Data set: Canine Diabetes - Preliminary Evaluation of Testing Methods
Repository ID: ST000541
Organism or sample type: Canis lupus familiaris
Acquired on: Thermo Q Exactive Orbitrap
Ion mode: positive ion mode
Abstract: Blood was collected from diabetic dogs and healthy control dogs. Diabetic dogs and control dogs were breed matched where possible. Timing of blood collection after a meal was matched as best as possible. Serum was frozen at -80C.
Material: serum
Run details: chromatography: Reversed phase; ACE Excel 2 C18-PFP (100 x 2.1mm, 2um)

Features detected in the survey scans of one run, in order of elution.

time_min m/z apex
10.16 311.1456 1.6e5
10.16 115.1116 1.2e5
10.16 183.1377 9.0e4
10.16 173.1536 7.6e4
10.17 209.1168 7.3e5
10.17 347.2295 2.8e5
10.17 95.0438 2.6e5
10.17 94.5456 2.1e5
10.17 91.5045 1.5e5
10.17 185.5752 1.1e5
10.17 90.0086 8.0e4
10.17 123.0399 7.4e4
10.19 90.5067 3.7e5
10.19 102.0064 3.1e5
10.19 143.1064 1.2e5
10.19 310.2002 8.5e4
10.22 90.5483 8.0e4
10.24 349.2578 1.6e5
10.24 104.5318 1.4e5
10.24 214.6191 8.2e4
10.25 90.5068 4.0e5
10.25 500.3035 8.0e4
10.25 88.5090 7.9e4
10.25 482.2922 7.9e4
10.27 73.5316 1.4e5
10.27 295.1511 9.4e4
10.29 239.1635 8.4e4
10.29 413.2974 7.6e4
10.30 82.5371 3.2e5
10.31 73.5316 1.5e5
10.33 188.0703 5.7e5
10.33 500.3787 2.3e5
10.33 237.1468 7.4e4
10.34 335.2209 4.5e5
10.34 353.2318 3.8e5
10.34 216.6061 3.5e5
10.34 317.2103 1.3e5
10.34 227.1273 1.2e5
10.34 171.1376 1.1e5
10.35 95.0438 2.6e5
10.37 255.9433 8.3e4
10.38 193.9732 1.9e5
10.38 79.0178 1.9e5
10.38 387.2731 1.8e5
10.38 308.2423 1.5e5
10.38 427.2657 1.5e5
10.38 381.1871 8.8e4
10.39 82.0221 5.1e5
10.39 109.0416 2.2e5
10.39 291.2159 2.1e5
10.39 313.1977 1.6e5
10.40 102.0070 3.1e5
10.40 311.1458 1.7e5
10.40 288.2162 1.6e5
10.41 90.5068 4.4e5
10.43 89.0081 1.5e5
10.44 310.2004 2.1e5
10.44 250.1430 1.9e5
10.44 169.0749 1.5e5
10.44 73.5316 1.4e5
10.44 217.1431 1.0e5
10.44 144.1379 1.0e5
10.44 199.1324 8.7e4
10.45 70.0125 6.6e5
10.45 123.0802 2.2e5
10.45 181.1219 1.2e5
10.45 369.1877 1.1e5
10.46 427.2658 7.1e5
10.46 405.2838 5.4e5
10.46 82.0221 5.4e5
10.46 242.6322 3.8e5
10.46 95.0438 2.6e5
10.46 387.2730 2.1e5
10.46 422.3105 1.5e5
10.46 222.1187 1.3e5
10.48 92.5223 3.2e5
10.48 172.1691 8.0e4
10.48 229.1430 7.6e4
10.49 155.1063 2.4e5
10.49 213.1480 1.5e5
10.49 255.1219 1.4e5
10.49 176.0828 8.2e4
10.50 73.5316 1.3e5
10.50 167.5751 8.8e4
10.52 205.6140 7.9e4
10.55 266.1719 7.2e5
10.55 182.5986 2.2e5
10.56 130.0650 5.8e5
10.56 172.0752 1.4e5
10.56 188.0703 1.2e5
10.56 189.0787 8.3e4
10.56 289.1401 7.5e4
10.57 326.1952 8.3e4
10.58 83.5168 1.6e5
10.59 387.2731 3.8e5
10.59 405.2836 3.6e5
10.59 242.6321 2.8e5
10.59 422.3103 2.5e5
10.59 91.5045 2.2e5
10.59 323.1456 1.8e5
10.59 235.1297 1.6e5
10.59 222.1188 1.4e5
10.59 230.1743 1.2e5
10.59 318.1900 8.3e4
10.62 209.1530 1.7e5
10.63 82.0221 4.8e5
10.63 156.0417 1.0e5
10.65 102.0609 3.1e5
10.65 82.5371 2.4e5
10.65 155.1427 1.7e5
10.65 102.1413 1.0e5
10.66 214.1795 2.2e5
10.66 238.1430 9.7e4
10.66 482.2933 7.8e4
10.67 199.1800 3.0e5
10.67 180.5282 1.3e5
10.67 464.2821 1.2e5
10.67 215.1272 9.9e4
10.67 101.9251 8.6e4
10.67 90.5485 7.5e4
10.68 256.1072 5.4e5
10.68 167.0698 1.4e5
10.70 210.1848 4.4e5
10.70 236.1615 2.8e5
10.70 208.0800 2.3e5
10.70 295.1526 2.0e5
10.70 89.0081 1.5e5
10.73 558.4203 2.0e5
10.73 79.0178 1.7e5
10.74 70.0125 6.5e5
10.74 218.1534 6.1e5
10.74 92.5223 2.9e5
10.74 83.5168 1.8e5
10.75 90.5067 6.1e5
10.75 398.3105 7.9e4
10.76 353.2314 1.8e5
10.76 335.2206 1.8e5
10.76 211.0959 1.6e5
10.76 151.1114 9.2e4
10.77 311.1455 1.0e5
10.79 91.5044 2.7e5
10.79 82.5371 2.5e5
10.79 199.0960 2.2e5
10.79 327.1404 1.9e5
10.79 89.0081 1.7e5
10.79 73.5316 1.4e5
10.80 522.2852 1.3e5
10.80 464.2819 1.1e5
10.81 249.1476 2.1e5
10.81 482.2929 1.8e5
10.81 538.2497 1.3e5
10.81 517.3296 9.6e4
10.83 90.5067 5.9e5
10.84 83.5168 1.8e5
10.87 187.1259 7.8e5
10.87 148.5492 4.1e5
10.87 147.5694 3.0e5
10.87 199.1072 2.8e5
10.87 358.2578 2.4e5
10.87 127.0563 2.2e5
10.87 311.1268 1.8e5
10.87 317.1488 1.7e5
10.87 296.0908 1.5e5
10.87 106.0410 1.4e5
10.87 255.0645 1.4e5
10.88 112.0755 5.3e5
10.88 86.0963 3.1e5
10.88 467.0941 2.1e5
10.88 352.1534 1.9e5
10.88 276.1174 1.6e5
10.88 314.2315 1.6e5
10.88 136.0617 1.3e5
10.88 134.5404 1.1e5
10.88 339.1406 1.0e5
10.88 155.0538 1.0e5
10.88 369.1888 7.7e4
10.90 202.2159 1.3e5
10.91 89.5066 8.8e5
10.91 394.2241 8.1e4
10.92 261.1089 2.7e5
10.92 82.5371 2.5e5
10.92 83.5168 1.7e5
10.92 211.1321 1.1e5
10.93 174.5592 3.7e5
10.93 195.0725 3.0e5
10.93 291.1194 1.4e5
10.93 251.1267 1.1e5
10.94 353.2289 9.4e5
10.94 205.6137 6.4e5
10.94 313.2364 5.7e5
10.94 275.6437 3.5e5
10.94 348.2734 2.0e5
10.94 79.0178 1.8e5
10.94 139.1115 1.3e5
10.94 534.3158 1.2e5
10.94 213.5999 1.1e5
10.94 163.1113 9.0e4
10.94 296.1567 8.3e4
10.94 185.1531 8.0e4
10.97 366.2840 1.8e5
10.97 371.2397 9.2e4
10.97 349.2575 8.5e4
10.98 89.0081 1.7e5
11.00 104.1067 6.2e5
11.00 253.1040 1.2e5
11.00 276.1455 8.5e4
11.01 73.5316 1.3e5
11.02 89.5066 8.1e5
11.02 83.5168 1.6e5
11.04 261.1090 6.7e5
11.04 89.0081 2.1e5
11.04 239.1270 1.6e5
11.04 163.0748 8.1e4
11.04 341.1562 7.6e4
11.07 313.2365 9.1e5
11.07 205.6138 7.3e5
11.07 295.2260 6.7e5
11.07 348.2736 4.2e5
11.07 327.1405 3.9e5
11.07 185.1163 1.7e5
11.07 385.1826 1.4e5
11.07 235.1134 1.3e5
11.07 213.6001 1.1e5
11.07 322.1854 8.1e4
11.08 405.2837 5.8e5
11.08 222.1190 2.3e5
11.08 195.1739 2.3e5
11.08 387.2729 1.5e5
11.08 177.1634 1.3e5
11.09 616.4623 1.8e5
11.09 199.1689 1.5e5
11.09 73.5316 1.1e5
11.11 83.5168 1.2e5
11.11 544.4056 9.3e4
11.12 92.5223 2.3e5
11.12 167.0698 8.2e4
11.13 82.0221 4.5e5
11.13 500.3794 1.2e5
11.13 135.0801 9.9e4
11.13 107.0489 9.2e4
11.13 82.0192 8.7e4
11.14 426.3204 9.4e5
11.14 355.2622 7.9e5
11.14 244.6371 7.5e5
11.14 253.0812 5.4e5
11.14 265.1504 3.1e5
11.14 391.2834 2.4e5
11.14 209.0915 2.3e5
11.14 311.1456 1.3e5
11.14 172.1691 9.4e4
11.16 181.0403 2.1e5
11.16 223.0631 8.1e4
11.17 196.0965 4.7e5
11.17 157.1221 2.1e5
11.18 134.0445 5.6e5
11.18 82.5371 2.2e5
11.18 456.3522 1.6e5
11.18 293.1716 1.1e5
11.19 155.1064 2.3e5
11.19 73.5316 1.1e5
11.19 131.5523 8.5e4
11.21 183.1376 1.3e5
11.23 89.5066 8.0e5
11.23 245.1166 1.7e5
11.23 412.3258 1.7e5
11.26 215.1636 3.6e5
11.26 197.1531 1.6e5
11.26 168.0855 1.1e5
11.26 420.3053 7.6e4
11.27 91.5044 3.9e5
11.29 313.2363 1.3e5
11.29 154.0880 7.3e4
11.30 134.0445 4.7e5
11.30 174.6012 3.5e5
11.30 259.2372 1.8e5
11.30 83.5168 1.6e5
11.30 230.2013 1.4e5
11.30 73.5316 1.0e5
11.31 268.1875 4.2e5
11.31 266.1509 2.3e5
11.32 229.1795 1.1e5
11.34 281.1718 9.3e4
11.35 193.1584 1.6e5
11.35 175.1476 8.7e4
11.35 118.0466 7.4e4
11.36 225.1955 4.0e5
11.36 211.1688 2.5e5
11.36 89.0081 2.4e5
11.36 95.0438 2.3e5
11.37 91.5044 3.8e5
11.37 88.0757 2.7e5
11.37 646.4728 1.0e5
11.37 515.3657 9.4e4
11.37 111.0514 7.7e4
11.39 331.2469 2.1e5
11.39 73.5316 1.2e5
11.39 163.0928 1.1e5
11.39 261.1376 8.3e4
11.39 369.1877 7.7e4
11.40 229.1218 4.0e5
11.40 273.2529 2.5e5
11.40 185.1531 9.5e4
11.41 345.1108 1.8e5
11.41 149.0232 1.4e5
11.41 350.0903 1.4e5
11.41 181.1220 1.1e5
11.41 223.0960 1.1e5
11.41 102.0649 8.6e4
11.43 154.0335 7.3e5
11.43 164.0600 6.7e5
11.43 186.0546 4.9e5
11.43 173.0461 3.6e5
11.43 310.1015 3.1e5
11.43 149.0595 3.1e5
11.43 103.0540 2.9e5
11.43 151.5326 2.6e5
11.43 145.5300 2.4e5
11.43 376.2011 2.4e5
11.43 167.0832 2.3e5
11.43 386.1379 2.2e5
11.43 152.5328 2.1e5
11.43 131.0491 2.1e5
11.43 144.0484 1.5e5
11.43 192.0648 1.3e5
11.43 674.5041 1.2e5
11.43 98.0964 9.7e4
11.44 301.0745 3.4e5
11.44 146.0597 2.6e5
11.44 171.1376 1.8e5
11.44 84.0576 1.5e5
11.44 471.3395 1.4e5
11.44 118.0649 1.1e5
11.44 144.0806 9.9e4
11.44 82.0192 7.9e4
11.44 353.2300 7.6e4
11.45 231.0759 8.4e5
11.45 172.0383 4.9e5
11.45 171.0380 3.2e5
11.45 328.0596 3.1e5
11.45 132.0805 2.1e5
11.45 147.0676 2.1e5
11.45 183.5653 1.9e5
11.45 384.1221 1.9e5
11.45 187.0863 1.7e5
11.45 304.1406 1.6e5
11.45 142.5387 1.6e5
11.45 151.5251 1.6e5
11.45 173.0360 1.5e5
11.45 602.4481 1.2e5
11.45 493.3532 1.1e5
11.47 424.3260 2.9e5
11.48 172.1692 3.2e5
11.48 429.2814 9.0e4
11.49 82.0221 4.1e5
11.49 83.5168 1.3e5
11.50 102.0067 2.4e5
11.50 558.4210 1.9e5
11.50 227.1635 7.8e4
11.52 261.1478 2.7e5
11.52 343.2947 2.5e5
11.52 278.1505 2.2e5
11.52 427.3131 2.1e5
11.52 449.3266 2.0e5
11.52 251.1270 1.8e5
11.52 175.1114 1.0e5
11.52 156.0417 9.7e4
11.52 127.0754 8.8e4
11.52 471.8408 8.2e4
11.53 151.0751 2.9e5
11.53 588.4126 9.0e4
11.53 328.2473 8.9e4
11.53 440.8128 8.2e4
11.54 197.1531 1.1e5
11.56 169.1583 3.3e5
11.56 99.0138 1.4e5
11.56 262.1769 1.1e5
11.56 240.1950 7.5e4
11.57 82.0221 3.5e5
11.57 73.0642 1.5e5
11.57 392.2269 1.5e5
11.57 186.0184 9.5e4
11.57 418.7995 7.8e4
11.58 89.0081 2.4e5
11.58 514.3944 2.3e5
11.58 405.3003 1.8e5
11.58 83.5168 1.5e5
11.58 193.9732 1.5e5
11.58 127.1115 7.5e4
11.59 73.0647 7.7e5
11.59 311.2185 2.3e5
11.59 102.0621 2.1e5
11.59 184.6087 1.7e5
11.59 566.3999 1.2e5
11.59 73.5316 1.1e5
11.59 91.0084 9.5e4
11.59 396.7866 8.7e4
11.59 792.5671 7.6e4
11.61 89.5066 8.2e5
11.61 137.1321 1.1e5
11.62 544.3858 1.6e5
